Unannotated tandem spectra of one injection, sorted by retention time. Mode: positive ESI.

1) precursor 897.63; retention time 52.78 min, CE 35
[
605.29 -> 1000,
533.17 -> 498,
759.39 -> 247,
467.37 -> 109,
534.21 -> 103,
879.59 -> 91,
505.41 -> 77,
837.55 -> 57,
717.56 -> 52,
606.27 -> 48,
599.45 -> 46,
741.56 -> 42,
867.57 -> 38,
735.44 -> 37,
697.58 -> 36,
549.04 -> 34,
813.63 -> 34,
839.29 -> 34,
643.37 -> 30,
639.62 -> 29,
573.06 -> 27,
443.37 -> 27
]

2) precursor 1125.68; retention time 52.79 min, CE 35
[
1067.57 -> 1000,
1107.60 -> 277,
1066.50 -> 212,
996.67 -> 57,
1097.70 -> 43,
1039.67 -> 38,
995.78 -> 33,
1106.63 -> 32
]

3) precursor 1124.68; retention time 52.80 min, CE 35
[
1066.69 -> 1000,
1066.08 -> 534,
1106.65 -> 350,
995.47 -> 113,
1038.61 -> 53,
1096.64 -> 52,
1105.97 -> 51,
864.40 -> 29,
1062.69 -> 22
]

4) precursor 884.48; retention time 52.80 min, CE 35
[
609.20 -> 1000,
591.23 -> 542,
655.59 -> 419,
610.26 -> 404,
531.24 -> 398,
592.31 -> 320,
608.14 -> 237,
549.28 -> 232,
656.45 -> 224,
825.46 -> 222,
532.04 -> 204,
865.62 -> 189,
550.40 -> 189,
866.58 -> 131,
599.68 -> 131,
548.25 -> 102,
543.73 -> 98,
798.45 -> 95,
605.51 -> 86,
823.36 -> 84,
619.21 -> 81,
659.53 -> 79
]

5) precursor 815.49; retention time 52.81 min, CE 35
[
537.21 -> 1000,
519.28 -> 618,
319.32 -> 50,
453.25 -> 49,
653.49 -> 43,
731.38 -> 38,
538.16 -> 33
]

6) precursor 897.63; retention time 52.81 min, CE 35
[
605.27 -> 1000,
533.27 -> 507,
759.35 -> 313,
467.15 -> 265,
878.93 -> 146,
606.29 -> 98,
839.21 -> 82,
813.28 -> 81,
807.24 -> 65,
641.40 -> 63,
865.54 -> 58,
760.13 -> 57,
535.46 -> 54,
501.16 -> 51,
347.19 -> 51,
693.75 -> 49,
785.48 -> 48,
505.34 -> 46,
443.15 -> 46,
833.57 -> 46,
815.75 -> 45,
477.42 -> 43
]

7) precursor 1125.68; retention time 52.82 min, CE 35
[
1067.62 -> 1000,
1107.57 -> 300,
1066.78 -> 264,
996.59 -> 76,
1097.61 -> 38,
1039.56 -> 34,
995.58 -> 26,
1065.77 -> 24,
1063.70 -> 21,
865.47 -> 20
]

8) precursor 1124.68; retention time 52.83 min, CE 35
[
1066.58 -> 1000,
1065.57 -> 441,
1106.64 -> 221,
1105.73 -> 105,
995.63 -> 62,
1038.57 -> 42,
994.49 -> 39,
1096.69 -> 33
]

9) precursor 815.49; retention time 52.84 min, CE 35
[
537.24 -> 1000,
519.23 -> 587,
319.27 -> 66,
731.39 -> 60,
453.20 -> 43,
653.38 -> 35,
538.28 -> 21
]

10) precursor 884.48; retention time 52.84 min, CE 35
[
610.29 -> 1000,
655.47 -> 857,
609.17 -> 819,
549.30 -> 677,
608.25 -> 463,
865.55 -> 438,
591.35 -> 420,
531.21 -> 392,
592.25 -> 343,
548.18 -> 316,
601.38 -> 291,
656.52 -> 269,
527.50 -> 217,
825.17 -> 197,
823.55 -> 192,
866.61 -> 177,
626.99 -> 169,
599.65 -> 168,
550.29 -> 164,
532.38 -> 162,
533.28 -> 161,
593.11 -> 158
]

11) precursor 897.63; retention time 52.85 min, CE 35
[
605.27 -> 1000,
533.31 -> 511,
879.37 -> 141,
467.29 -> 131,
759.41 -> 114,
797.38 -> 100,
505.12 -> 74,
760.34 -> 71,
813.40 -> 64,
794.75 -> 64,
534.32 -> 58,
597.28 -> 56,
746.52 -> 53,
640.53 -> 51,
573.51 -> 48,
619.22 -> 47,
606.62 -> 46,
880.04 -> 42,
627.41 -> 42,
585.33 -> 39,
599.56 -> 38,
641.53 -> 37
]

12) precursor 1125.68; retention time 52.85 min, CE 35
[
1067.62 -> 1000,
1066.70 -> 713,
1107.60 -> 284,
1106.67 -> 134,
996.56 -> 82,
1065.66 -> 60,
995.58 -> 50,
1097.63 -> 45,
1039.67 -> 37,
1038.62 -> 33,
864.44 -> 21,
1063.71 -> 20
]

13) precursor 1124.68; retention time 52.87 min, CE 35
[
1066.56 -> 1000,
1065.55 -> 290,
1106.67 -> 216,
1105.77 -> 78,
995.68 -> 64,
1038.60 -> 37,
1096.68 -> 37,
994.77 -> 32,
864.54 -> 20
]

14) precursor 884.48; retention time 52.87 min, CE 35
[
610.30 -> 1000,
609.33 -> 963,
592.30 -> 860,
655.37 -> 850,
608.24 -> 790,
591.26 -> 699,
549.48 -> 506,
825.52 -> 454,
599.49 -> 440,
865.50 -> 429,
866.51 -> 417,
531.09 -> 336,
601.49 -> 301,
548.60 -> 299,
823.77 -> 214,
532.14 -> 204,
600.69 -> 177,
656.62 -> 155,
627.41 -> 151,
797.52 -> 146,
594.47 -> 141,
469.69 -> 131
]

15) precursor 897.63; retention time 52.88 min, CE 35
[
605.32 -> 1000,
533.41 -> 363,
759.37 -> 211,
615.49 -> 87,
505.28 -> 83,
633.49 -> 78,
606.35 -> 76,
653.42 -> 74,
537.41 -> 69,
618.05 -> 68,
593.21 -> 64,
467.24 -> 53,
535.34 -> 53,
314.16 -> 48,
534.34 -> 46,
837.71 -> 45,
641.45 -> 44,
541.27 -> 41,
760.28 -> 41,
879.11 -> 40,
547.69 -> 40,
741.64 -> 37
]

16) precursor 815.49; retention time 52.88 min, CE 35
[
537.17 -> 1000,
519.37 -> 567,
453.23 -> 59,
319.26 -> 45,
731.45 -> 40,
538.30 -> 26,
653.35 -> 24,
491.30 -> 21
]

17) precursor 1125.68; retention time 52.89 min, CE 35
[
1067.58 -> 1000,
1107.75 -> 235,
1066.57 -> 198,
996.60 -> 64,
1107.09 -> 56,
1097.62 -> 45,
1039.64 -> 39
]

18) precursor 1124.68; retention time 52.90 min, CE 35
[
1066.59 -> 1000,
1065.55 -> 757,
1106.64 -> 271,
1105.60 -> 181,
994.56 -> 62,
995.61 -> 60,
1038.62 -> 39,
1096.63 -> 35,
864.57 -> 25,
1037.55 -> 23,
1095.56 -> 22,
863.48 -> 21
]

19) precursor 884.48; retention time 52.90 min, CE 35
[
609.42 -> 1000,
591.20 -> 872,
655.48 -> 765,
610.37 -> 605,
549.28 -> 602,
601.30 -> 312,
592.07 -> 301,
825.68 -> 257,
608.35 -> 255,
824.88 -> 240,
599.51 -> 234,
531.10 -> 233,
548.63 -> 230,
600.52 -> 212,
866.32 -> 199,
865.35 -> 190,
656.46 -> 172,
559.56 -> 157,
532.22 -> 148,
823.87 -> 126,
433.40 -> 123,
533.24 -> 117
]

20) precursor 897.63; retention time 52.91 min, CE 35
[
605.28 -> 1000,
759.55 -> 302,
533.31 -> 296,
669.49 -> 220,
633.35 -> 194,
879.65 -> 139,
839.17 -> 137,
641.32 -> 134,
837.38 -> 131,
735.48 -> 118,
606.49 -> 115,
878.42 -> 110,
581.02 -> 108,
491.69 -> 104,
467.41 -> 93,
679.52 -> 78,
813.68 -> 77,
505.30 -> 76,
619.42 -> 73,
864.41 -> 72,
519.31 -> 70,
347.26 -> 69
]

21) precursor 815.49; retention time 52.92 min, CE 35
[
537.19 -> 1000,
519.26 -> 577,
319.22 -> 60,
453.23 -> 48,
731.36 -> 46,
538.23 -> 29,
491.23 -> 25,
653.44 -> 22
]

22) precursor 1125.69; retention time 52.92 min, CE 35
[
1067.60 -> 1000,
1066.86 -> 421,
1107.70 -> 286,
1066.07 -> 88,
1106.66 -> 81,
996.55 -> 79,
1039.66 -> 43,
1097.77 -> 35,
995.57 -> 27,
865.52 -> 24
]

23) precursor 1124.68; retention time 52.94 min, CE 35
[
1066.54 -> 1000,
1106.61 -> 227,
995.66 -> 56,
1096.62 -> 41,
1038.63 -> 29
]

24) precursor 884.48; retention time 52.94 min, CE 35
[
609.21 -> 1000,
591.22 -> 880,
655.39 -> 778,
549.26 -> 439,
608.26 -> 409,
610.35 -> 396,
559.43 -> 354,
865.79 -> 304,
601.49 -> 296,
825.53 -> 229,
592.23 -> 222,
548.10 -> 214,
531.35 -> 211,
741.38 -> 181,
532.26 -> 172,
656.61 -> 171,
550.34 -> 149,
866.74 -> 129,
593.38 -> 127,
796.39 -> 124,
533.01 -> 119,
533.81 -> 117
]

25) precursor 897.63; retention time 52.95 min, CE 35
[
605.23 -> 1000,
604.48 -> 337,
533.33 -> 329,
759.31 -> 322,
505.32 -> 314,
573.35 -> 233,
633.51 -> 223,
606.35 -> 194,
618.57 -> 188,
813.48 -> 152,
879.33 -> 130,
837.52 -> 124,
469.22 -> 122,
641.40 -> 114,
619.36 -> 101,
725.40 -> 86,
865.53 -> 84,
587.10 -> 82,
748.36 -> 82,
851.49 -> 82,
717.55 -> 75,
277.22 -> 75
]

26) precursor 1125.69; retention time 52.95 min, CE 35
[
1067.62 -> 1000,
1066.81 -> 406,
1107.59 -> 302,
1066.06 -> 83,
1106.55 -> 69,
996.57 -> 59,
1097.63 -> 48,
995.79 -> 44,
1039.61 -> 38,
865.43 -> 21
]

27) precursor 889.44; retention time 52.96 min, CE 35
[
663.36 -> 1000,
597.20 -> 129,
615.11 -> 48,
389.24 -> 28,
871.16 -> 25
]

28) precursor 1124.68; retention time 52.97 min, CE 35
[
1066.59 -> 1000,
1106.61 -> 246,
1065.59 -> 216,
995.63 -> 76,
1105.77 -> 57,
1038.59 -> 35,
1096.61 -> 31,
994.50 -> 20
]

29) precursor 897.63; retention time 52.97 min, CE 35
[
605.38 -> 1000,
505.18 -> 937,
741.67 -> 508,
759.46 -> 414,
533.30 -> 315,
669.40 -> 270,
604.29 -> 234,
879.74 -> 221,
633.27 -> 218,
534.81 -> 202,
716.35 -> 200,
617.09 -> 162,
750.51 -> 154,
615.59 -> 138,
839.42 -> 133,
467.53 -> 127,
541.66 -> 106,
692.36 -> 106,
647.13 -> 104,
613.59 -> 99,
464.84 -> 96,
558.45 -> 95
]

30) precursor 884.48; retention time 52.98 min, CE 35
[
609.18 -> 1000,
608.02 -> 523,
610.24 -> 515,
655.40 -> 478,
591.26 -> 405,
549.28 -> 272,
656.38 -> 197,
599.59 -> 184,
592.38 -> 174,
825.57 -> 159,
531.50 -> 157,
866.62 -> 130,
824.33 -> 130,
548.02 -> 123,
602.65 -> 120,
601.54 -> 119,
550.23 -> 118,
701.57 -> 109,
534.12 -> 106,
627.31 -> 97,
865.69 -> 96,
594.40 -> 93
]

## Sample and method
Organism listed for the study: Arabidopsis thaliana
MS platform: LTQ-FT (Thermo Fisher Scientific)
Sample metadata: tissue: leaf; organism: Arabidopsis thaliana; genotype: wild-type; isolate: KDRI2022_SE20_AT0001
Dataset: Arabidopsis thaliana leaf metabolite analysis for a software test
